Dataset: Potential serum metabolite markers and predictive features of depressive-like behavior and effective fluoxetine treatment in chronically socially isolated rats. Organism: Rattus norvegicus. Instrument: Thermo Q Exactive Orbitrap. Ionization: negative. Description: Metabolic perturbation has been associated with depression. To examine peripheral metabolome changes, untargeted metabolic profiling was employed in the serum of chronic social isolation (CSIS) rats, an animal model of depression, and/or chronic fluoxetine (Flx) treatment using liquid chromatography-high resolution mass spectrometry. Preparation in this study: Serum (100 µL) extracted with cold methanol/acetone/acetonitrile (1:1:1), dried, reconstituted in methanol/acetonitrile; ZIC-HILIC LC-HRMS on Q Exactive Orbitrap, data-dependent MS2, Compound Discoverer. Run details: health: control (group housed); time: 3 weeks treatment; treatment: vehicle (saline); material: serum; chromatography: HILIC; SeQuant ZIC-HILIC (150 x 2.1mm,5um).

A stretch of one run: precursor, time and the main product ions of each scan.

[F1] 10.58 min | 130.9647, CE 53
mz[54.225]=46, mz[56.126]=48, mz[57.034]=67, mz[59.317]=54, mz[73.648]=51, mz[85.066]=100, mz[118.683]=73

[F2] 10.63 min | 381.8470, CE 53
mz[53.015]=55, mz[102.895]=69, mz[116.841]=76, mz[128.961]=100, mz[167.117]=73, mz[345.981]=79, mz[351.371]=79

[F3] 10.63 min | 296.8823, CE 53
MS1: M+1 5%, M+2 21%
mz[50.823]=21, mz[55.325]=19, mz[56.671]=19, mz[86.551]=23, mz[91.974]=100, mz[91.979]=33, mz[111.339]=23, mz[215.770]=25

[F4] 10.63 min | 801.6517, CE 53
mz[83.092]=46, mz[91.972]=57, mz[91.977]=100, mz[111.922]=41, mz[128.961]=89, mz[129.964]=53, mz[316.166]=46, mz[412.759]=47, mz[491.499]=64, mz[708.284]=50

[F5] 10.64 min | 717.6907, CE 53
mz[53.026]=37, mz[56.069]=35, mz[91.974]=100, mz[96.117]=36, mz[192.896]=40, mz[196.883]=38, mz[218.210]=37, mz[240.891]=46, mz[367.211]=40, mz[467.458]=47, mz[571.338]=44

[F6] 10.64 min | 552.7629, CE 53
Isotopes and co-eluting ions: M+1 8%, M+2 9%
mz[59.067]=19, mz[73.897]=20, mz[91.974]=100, mz[157.014]=21, mz[230.779]=22, mz[230.800]=21, mz[430.298]=23, mz[505.416]=25

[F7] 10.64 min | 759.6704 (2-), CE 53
mz[124.865]=59, mz[128.961]=100, mz[136.786]=49, mz[176.027]=56, mz[209.472]=54, mz[356.877]=53, mz[445.939]=69, mz[859.638]=61, mz[1138.842]=61, mz[1173.397]=62, mz[1228.241]=65

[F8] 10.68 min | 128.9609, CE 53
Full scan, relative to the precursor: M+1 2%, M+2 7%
mz[53.464]=82, mz[60.489]=84, mz[67.172]=79, mz[81.663]=97, mz[82.358]=100

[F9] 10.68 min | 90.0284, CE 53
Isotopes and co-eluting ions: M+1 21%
mz[50.233]=3, mz[55.537]=4, mz[60.253]=4, mz[60.623]=3, mz[64.425]=4, mz[68.614]=4, mz[74.659]=4, mz[90.029]=100

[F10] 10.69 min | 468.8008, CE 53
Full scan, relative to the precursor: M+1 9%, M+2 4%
mz[68.292]=78, mz[69.688]=78, mz[71.623]=100, mz[74.932]=90, mz[99.148]=97, mz[121.374]=89, mz[163.438]=100, mz[172.478]=89, mz[190.120]=91, mz[190.768]=93, mz[346.525]=98

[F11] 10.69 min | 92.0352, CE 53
mz[53.115]=9, mz[69.227]=10, mz[70.188]=9, mz[84.509]=10, mz[92.035]=100

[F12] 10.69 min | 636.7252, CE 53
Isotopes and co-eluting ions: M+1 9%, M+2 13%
mz[124.931]=84, mz[131.080]=82, mz[199.073]=91, mz[546.517]=100

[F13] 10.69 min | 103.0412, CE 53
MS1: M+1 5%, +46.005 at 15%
mz[51.074]=18, mz[59.014]=100, mz[73.030]=48, mz[91.972]=37, mz[103.041]=51

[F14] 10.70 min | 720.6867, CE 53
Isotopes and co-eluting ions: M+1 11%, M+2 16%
mz[58.784]=33, mz[62.383]=36, mz[71.594]=43, mz[71.848]=38, mz[73.459]=36, mz[91.974]=100, mz[115.169]=43, mz[210.743]=42, mz[213.286]=53, mz[234.012]=45, mz[240.936]=44, mz[302.451]=46

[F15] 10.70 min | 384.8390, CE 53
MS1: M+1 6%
mz[90.024]=46, mz[91.973]=100, mz[127.047]=48, mz[276.074]=57

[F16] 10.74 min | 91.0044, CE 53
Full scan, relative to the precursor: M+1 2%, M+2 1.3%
mz[50.543]=86, mz[56.134]=88, mz[65.480]=83, mz[67.813]=77, mz[85.261]=100

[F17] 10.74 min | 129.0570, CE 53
mz[52.013]=87, mz[61.980]=95, mz[68.709]=89, mz[72.143]=89, mz[81.300]=100, mz[106.817]=99

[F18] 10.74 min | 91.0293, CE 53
mz[52.751]=23, mz[61.981]=23, mz[62.618]=23, mz[91.029]=100

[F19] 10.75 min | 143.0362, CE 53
mz[54.153]=84, mz[73.639]=92, mz[77.729]=97, mz[105.414]=100

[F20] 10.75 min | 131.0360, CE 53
mz[53.276]=75, mz[55.740]=65, mz[75.687]=74, mz[85.066]=100, mz[85.633]=87, mz[91.665]=77, mz[96.123]=81, mz[102.610]=79, mz[113.658]=82

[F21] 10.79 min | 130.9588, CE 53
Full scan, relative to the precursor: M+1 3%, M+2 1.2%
mz[85.030]=69, mz[85.066]=100, mz[87.046]=70

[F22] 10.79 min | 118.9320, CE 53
mz[59.014]=100, mz[74.951]=35, mz[91.974]=66, mz[114.050]=36

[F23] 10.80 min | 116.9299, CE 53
mz[71.050]=50, mz[73.030]=100, mz[91.977]=72, mz[93.875]=42, mz[99.927]=73

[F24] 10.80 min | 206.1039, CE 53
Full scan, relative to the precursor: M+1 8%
mz[94.884]=79, mz[137.150]=83, mz[186.141]=92, mz[195.875]=100

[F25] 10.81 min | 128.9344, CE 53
mz[60.972]=78, mz[75.527]=100, mz[88.995]=81, mz[118.549]=73, mz[124.989]=73

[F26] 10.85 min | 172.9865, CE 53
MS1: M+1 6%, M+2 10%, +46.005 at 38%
mz[58.080]=30, mz[76.018]=34, mz[80.980]=34, mz[89.025]=65, mz[91.974]=46, mz[131.017]=33, mz[154.948]=100

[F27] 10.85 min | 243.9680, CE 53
mz[55.589]=45, mz[56.779]=43, mz[60.916]=42, mz[66.813]=50, mz[77.310]=51, mz[86.604]=43, mz[91.975]=68, mz[99.927]=100, mz[194.432]=55

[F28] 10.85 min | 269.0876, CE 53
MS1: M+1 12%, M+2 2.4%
mz[89.025]=100, mz[91.976]=34, mz[101.860]=28, mz[210.833]=29, mz[229.199]=25

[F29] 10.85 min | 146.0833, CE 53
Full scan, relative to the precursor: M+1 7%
mz[59.014]=100, mz[69.904]=11, mz[73.926]=11, mz[100.884]=12, mz[146.084]=20

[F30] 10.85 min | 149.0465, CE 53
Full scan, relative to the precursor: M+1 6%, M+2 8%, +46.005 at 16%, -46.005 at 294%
mz[52.860]=42, mz[53.399]=46, mz[68.411]=37, mz[72.811]=45, mz[89.025]=100, mz[89.545]=46, mz[109.363]=54, mz[149.047]=77
